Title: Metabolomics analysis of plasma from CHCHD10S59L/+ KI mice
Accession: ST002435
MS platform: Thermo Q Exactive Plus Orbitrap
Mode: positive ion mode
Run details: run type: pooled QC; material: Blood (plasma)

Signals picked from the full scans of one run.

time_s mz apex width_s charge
196 305.133 2.2e7 28 1
196 244.093 8.2e6 12 1
196 487.180 7.2e6 7 1
200 112.051 3.9e7 18 -
202 471.185 5.8e6 9 -
203 120.066 3.8e6 18 1
205 170.082 2.0e7 5 1
206 339.229 6.0e7 16 1
213 253.101 5.2e6 14 1
214 446.248 1.4e7 38 -
214 126.067 3.9e6 11 1
216 256.092 5.9e6 23 -
216 254.095 1.8e7 22 -
222 227.126 8.9e6 11 -
223 114.067 2.3e8 13 1
235 217.119 6.3e6 7 1
238 402.213 7.9e6 8 1
254 189.087 1.5e7 7 1
254 130.050 5.0e6 8 1
258 211.069 7.7e6 5 1
260 197.054 3.8e6 7 1
277 501.067 3.8e6 10 -
278 127.026 5.3e6 16 -
279 126.022 2.3e8 18 1
279 251.037 1.3e7 13 1
279 108.012 6.9e6 18 -
280 128.018 1.1e7 18 -
284 382.060 9.0e6 9 -
286 132.030 8.9e6 11 1
286 138.039 3.7e6 12 -
289 130.098 6.6e6 21 -
293 302.197 3.7e7 12 1
295 192.160 2.3e7 13 -
300 74.097 1.3e7 14 1
302 158.154 7.0e6 17 -
307 321.128 4.8e6 22 -
320 146.093 2.5e7 10 -
327 150.113 1.1e7 208 -
337 167.093 6.3e6 6 1
346 148.097 1.1e7 205 1
351 188.071 8.5e7 5 1
351 205.098 4.2e7 5 1
351 321.128 1.4e7 5 1
351 146.060 6.6e6 5 1
351 118.066 3.9e6 6 1
354 249.062 2.0e7 4 1
354 385.037 5.3e6 4 1
355 319.151 8.0e6 5 1
356 248.126 5.3e6 7 1
357 202.180 2.9e7 3 1
361 736.860 4.8e6 16 -
362 804.848 7.2e6 16 -
363 158.964 1.4e8 18 -
363 430.915 1.0e8 17 -
363 362.927 8.2e7 18 -
363 566.890 5.1e7 17 -
363 227.955 1.4e7 18 -
363 838.842 1.1e7 17 -
364 634.878 4.1e7 17 -
364 770.854 2.9e7 17 -
364 228.956 5.1e6 18 -
364 703.869 4.2e6 17 -
364 327.117 3.8e6 9 1
364 226.952 4.0e8 18 -
364 499.906 5.4e6 17 -
365 90.977 1.5e8 18 -
369 364.122 4.3e6 13 -
369 365.106 3.9e6 3 1
371 431.918 8.0e6 17 -
371 200.090 5.7e6 19 -
371 172.095 4.3e6 20 -
372 498.902 6.2e7 17 -
372 702.866 3.2e7 17 -
372 294.940 1.8e7 18 1
372 363.931 4.8e6 17 -
372 567.893 5.0e6 17 -
372 635.881 4.5e6 17 -
373 150.113 4.6e6 1 -
378 346.026 9.0e6 8 1
378 210.051 2.8e7 8 1
378 120.081 2.8e7 7 1
379 166.087 2.7e7 7 1
381 122.097 8.4e6 8 1
381 248.126 4.5e6 3 1
383 202.180 2.2e8 2 1
383 146.082 4.9e6 26 -
389 312.041 5.3e6 11 1
391 176.066 3.0e7 11 -
391 132.102 9.2e7 11 1
391 86.097 6.3e7 11 1
395 226.046 6.1e6 6 1
396 136.076 6.1e6 6 1
396 182.082 1.5e7 6 1
396 165.055 5.1e6 6 1
397 834.604 4.1e6 5 1
398 810.604 4.2e6 3 1
399 208.014 5.9e6 11 1
399 257.993 5.4e6 8 1
401 274.874 7.7e6 16 -
401 544.731 1.7e7 11 -
